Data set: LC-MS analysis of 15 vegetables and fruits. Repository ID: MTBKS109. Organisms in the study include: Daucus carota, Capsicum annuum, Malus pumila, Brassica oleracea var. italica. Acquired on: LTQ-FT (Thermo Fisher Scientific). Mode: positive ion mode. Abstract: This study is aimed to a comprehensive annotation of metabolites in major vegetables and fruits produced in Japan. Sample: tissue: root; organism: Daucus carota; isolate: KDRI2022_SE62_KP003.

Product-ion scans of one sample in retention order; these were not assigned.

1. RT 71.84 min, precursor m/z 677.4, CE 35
-----
{668.2, 70}
{659.4, 93}
{658.6, 41}
{643.4, 43}
{633.4, 41}
{631.9, 39}
{631.1, 71}
{625.0, 97}
{614.4, 74}
{613.3, 43}
{606.1, 49}
{587.1, 91}
{573.3, 48}
{556.3, 100}
{542.5, 50}
{519.4, 59}
{450.8, 79}
{421.2, 64}
{415.4, 57}
{373.1, 45}
{352.2, 41}
{330.4, 54}
-----

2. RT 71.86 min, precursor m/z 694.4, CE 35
-----
{677.2, 13}
{676.5, 49}
{666.1, 5}
{663.6, 10}
{659.9, 7}
{659.3, 27}
{648.6, 5}
{635.4, 5}
{577.2, 11}
{556.3, 5}
{546.9, 5}
{514.6, 10}
{497.1, 100}
{488.3, 5}
{485.3, 5}
{431.4, 5}
{362.1, 5}
{353.1, 29}
{335.3, 7}
{272.1, 8}
{261.2, 9}
{259.3, 6}
-----

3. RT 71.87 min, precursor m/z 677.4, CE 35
-----
{660.3, 16}
{658.9, 57}
{647.2, 25}
{641.4, 16}
{640.7, 19}
{631.1, 55}
{623.1, 40}
{611.2, 37}
{602.2, 35}
{587.0, 19}
{557.3, 21}
{553.4, 28}
{533.0, 100}
{532.0, 19}
{517.2, 23}
{514.1, 37}
{497.2, 25}
{487.2, 23}
{433.0, 33}
{429.4, 28}
{255.8, 20}
{255.2, 19}
-----

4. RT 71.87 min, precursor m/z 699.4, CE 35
-----
{538.4, 20}
{537.3, 100}
{421.2, 4}
{365.1, 8}
{347.2, 5}
-----

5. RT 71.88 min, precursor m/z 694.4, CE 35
-----
{677.8, 14}
{677.1, 51}
{665.3, 32}
{663.4, 15}
{660.2, 40}
{634.4, 16}
{614.0, 16}
{541.9, 46}
{533.3, 37}
{515.5, 22}
{514.6, 15}
{504.4, 17}
{501.4, 22}
{497.3, 24}
{461.3, 17}
{427.2, 16}
{378.2, 15}
{357.1, 24}
{354.2, 43}
{353.4, 100}
{336.2, 14}
{261.3, 57}
-----

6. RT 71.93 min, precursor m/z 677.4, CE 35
-----
{659.7, 9}
{659.0, 100}
{649.2, 44}
{645.3, 16}
{634.9, 17}
{614.4, 12}
{593.6, 9}
{580.7, 18}
{555.1, 11}
{505.0, 13}
{497.3, 44}
{486.8, 12}
{474.4, 9}
{415.3, 13}
{392.2, 12}
{380.4, 10}
{369.2, 18}
{339.7, 14}
{312.3, 15}
{296.9, 14}
{239.0, 15}
{196.9, 21}
-----

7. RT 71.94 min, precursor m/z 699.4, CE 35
-----
{538.3, 17}
{537.3, 100}
{421.1, 5}
{365.2, 7}
{347.1, 4}
-----

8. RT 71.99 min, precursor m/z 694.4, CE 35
-----
{678.0, 33}
{677.1, 100}
{672.9, 23}
{660.2, 58}
{659.4, 25}
{652.7, 14}
{628.1, 34}
{607.4, 17}
{579.3, 37}
{515.8, 47}
{498.4, 86}
{497.4, 37}
{465.6, 16}
{424.4, 19}
{401.4, 18}
{354.4, 53}
{353.2, 37}
{344.2, 14}
{336.0, 49}
{307.3, 15}
{295.0, 17}
{266.8, 17}
-----

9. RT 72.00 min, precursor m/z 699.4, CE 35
-----
{538.4, 15}
{537.3, 100}
{421.2, 5}
{365.1, 9}
{347.1, 5}
-----

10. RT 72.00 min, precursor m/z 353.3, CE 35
-----
{335.3, 57}
{317.3, 8}
{279.2, 12}
{261.2, 100}
{243.2, 39}
{187.1, 4}
{177.1, 4}
{173.2, 4}
{163.1, 6}
-----

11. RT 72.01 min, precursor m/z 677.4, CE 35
-----
{660.6, 100}
{659.9, 46}
{656.3, 44}
{642.2, 20}
{637.0, 14}
{610.2, 20}
{604.5, 48}
{568.5, 20}
{540.3, 41}
{536.3, 13}
{487.2, 18}
{431.4, 12}
{411.7, 28}
{411.0, 15}
{404.2, 30}
{392.0, 11}
{381.1, 22}
{350.8, 19}
{324.0, 10}
{281.0, 16}
{236.9, 20}
{202.6, 12}
-----

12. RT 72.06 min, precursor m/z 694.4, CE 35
-----
{677.3, 100}
{676.6, 39}
{661.4, 20}
{660.7, 29}
{659.0, 24}
{653.1, 35}
{607.5, 31}
{519.2, 32}
{516.1, 33}
{512.4, 27}
{509.4, 23}
{501.3, 24}
{498.3, 91}
{497.5, 45}
{483.5, 25}
{465.5, 24}
{384.7, 43}
{371.2, 24}
{354.6, 52}
{326.3, 27}
{311.1, 20}
{262.1, 21}
-----

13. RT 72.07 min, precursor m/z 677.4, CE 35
-----
{660.4, 89}
{659.4, 61}
{653.2, 70}
{634.1, 57}
{623.3, 34}
{621.3, 100}
{620.4, 32}
{619.7, 49}
{604.3, 31}
{589.0, 35}
{545.7, 66}
{529.1, 67}
{526.2, 34}
{522.2, 47}
{516.0, 35}
{488.8, 38}
{405.6, 33}
{336.3, 68}
{261.3, 45}
{245.1, 51}
{240.6, 41}
{198.9, 58}
-----

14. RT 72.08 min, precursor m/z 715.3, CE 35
-----
{697.3, 86}
{689.5, 29}
{683.0, 63}
{678.9, 44}
{668.6, 24}
{651.2, 48}
{641.7, 96}
{625.6, 48}
{586.0, 30}
{555.8, 57}
{553.4, 100}
{550.0, 60}
{544.7, 44}
{499.6, 39}
{467.2, 27}
{455.2, 81}
{439.3, 47}
{429.3, 24}
{416.1, 62}
{376.2, 68}
{335.3, 36}
{243.2, 22}
-----

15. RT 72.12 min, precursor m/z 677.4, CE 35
-----
{677.4, 100}
{660.6, 21}
{660.0, 63}
{642.9, 20}
{640.2, 72}
{628.8, 30}
{608.7, 23}
{589.5, 27}
{577.4, 33}
{576.2, 53}
{562.3, 17}
{559.2, 24}
{541.3, 23}
{498.3, 43}
{494.9, 17}
{471.0, 19}
{454.3, 31}
{448.3, 20}
{400.6, 19}
{379.2, 32}
{371.7, 49}
{269.1, 23}
-----

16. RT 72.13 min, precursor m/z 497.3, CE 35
-----
{479.2, 57}
{461.3, 23}
{443.3, 45}
{425.2, 12}
{405.3, 12}
{387.4, 17}
{377.3, 8}
{369.3, 21}
{351.1, 19}
{345.3, 7}
{335.2, 100}
{333.4, 8}
{317.2, 12}
{315.3, 15}
{313.3, 12}
{303.3, 17}
{261.3, 28}
{243.1, 13}
{201.0, 10}
{187.1, 9}
{170.9, 7}
{159.1, 10}
-----

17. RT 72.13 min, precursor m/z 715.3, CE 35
-----
{698.0, 19}
{684.1, 11}
{683.4, 26}
{682.7, 20}
{641.5, 11}
{634.4, 13}
{605.3, 19}
{567.2, 18}
{554.2, 11}
{553.3, 100}
{543.6, 12}
{542.0, 13}
{510.4, 18}
{451.7, 14}
{439.5, 11}
{437.3, 39}
{411.3, 16}
{367.1, 15}
{349.0, 16}
{319.0, 11}
{293.2, 12}
{275.1, 14}
-----

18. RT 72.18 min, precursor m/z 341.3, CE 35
-----
{325.2, 100}
-----

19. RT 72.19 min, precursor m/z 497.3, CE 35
-----
{479.3, 66}
{461.5, 31}
{443.4, 83}
{425.4, 12}
{405.3, 9}
{395.3, 10}
{377.4, 9}
{369.3, 16}
{351.3, 21}
{341.1, 9}
{335.4, 100}
{334.7, 14}
{327.2, 11}
{303.3, 10}
{267.3, 9}
{261.3, 35}
{243.2, 18}
{223.1, 9}
{221.2, 9}
{209.1, 13}
{183.0, 10}
{173.0, 10}
-----

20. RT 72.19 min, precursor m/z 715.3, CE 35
-----
{696.6, 100}
{681.3, 54}
{671.2, 68}
{669.1, 28}
{655.3, 51}
{651.0, 27}
{620.9, 47}
{585.0, 70}
{583.4, 50}
{555.3, 37}
{553.2, 39}
{477.2, 41}
{470.1, 34}
{430.4, 39}
{428.5, 30}
{413.3, 44}
{393.8, 32}
{384.9, 30}
{343.5, 31}
{319.2, 31}
{301.3, 40}
{285.4, 32}
-----

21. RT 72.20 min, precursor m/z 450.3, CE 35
-----
{432.2, 100}
{407.5, 6}
{389.3, 5}
{314.4, 7}
{309.2, 76}
-----

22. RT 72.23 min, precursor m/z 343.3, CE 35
-----
{325.3, 100}
{307.2, 5}
-----

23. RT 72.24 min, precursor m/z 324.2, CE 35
-----
{268.1, 100}
-----

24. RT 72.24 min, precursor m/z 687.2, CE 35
-----
{669.3, 17}
{651.5, 8}
{613.6, 10}
{549.2, 12}
{531.1, 56}
{513.1, 11}
{510.3, 12}
{499.2, 46}
{447.1, 7}
{416.4, 6}
{397.4, 7}
{369.5, 13}
{368.8, 32}
{351.1, 17}
{339.2, 100}
{311.0, 6}
{307.2, 25}
{304.0, 10}
{276.1, 8}
{216.1, 10}
{215.3, 8}
{206.1, 9}
-----

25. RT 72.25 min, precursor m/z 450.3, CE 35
-----
{433.1, 5}
{432.2, 100}
{431.1, 6}
{376.1, 6}
{359.9, 6}
{349.7, 5}
{314.3, 6}
{309.3, 65}
{235.1, 5}
{193.0, 4}
-----

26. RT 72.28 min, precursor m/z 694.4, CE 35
-----
{677.5, 15}
{676.9, 24}
{676.1, 100}
{659.1, 46}
{640.2, 16}
{633.4, 18}
{631.9, 29}
{629.2, 26}
{585.9, 20}
{497.0, 35}
{443.4, 17}
{419.6, 17}
{410.3, 14}
{379.1, 17}
{374.2, 25}
{353.2, 19}
{349.8, 38}
{332.4, 23}
{312.1, 15}
{271.3, 23}
{251.0, 29}
{241.0, 19}
-----

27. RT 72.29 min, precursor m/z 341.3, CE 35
-----
{325.2, 100}
-----

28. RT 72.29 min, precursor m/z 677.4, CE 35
-----
{659.4, 100}
{658.8, 67}
{657.5, 22}
{654.3, 61}
{635.0, 28}
{630.9, 52}
{625.9, 30}
{619.3, 20}
{617.1, 29}
{593.4, 73}
{581.9, 21}
{555.4, 36}
{539.5, 29}
{503.4, 22}
{433.5, 84}
{429.3, 44}
{405.2, 28}
{398.7, 28}
{380.8, 36}
{379.5, 19}
{315.7, 20}
{235.9, 22}
-----

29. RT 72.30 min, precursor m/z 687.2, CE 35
-----
{668.4, 5}
{651.2, 6}
{641.2, 8}
{624.3, 6}
{607.4, 5}
{531.1, 50}
{529.9, 5}
{513.3, 14}
{499.2, 50}
{441.4, 7}
{433.3, 4}
{429.1, 13}
{387.1, 6}
{369.1, 25}
{351.2, 33}
{339.1, 100}
{308.2, 5}
{307.1, 40}
{279.2, 13}
{275.1, 6}
{216.0, 5}
{215.0, 8}
-----

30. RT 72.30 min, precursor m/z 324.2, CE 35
-----
{268.1, 100}
-----
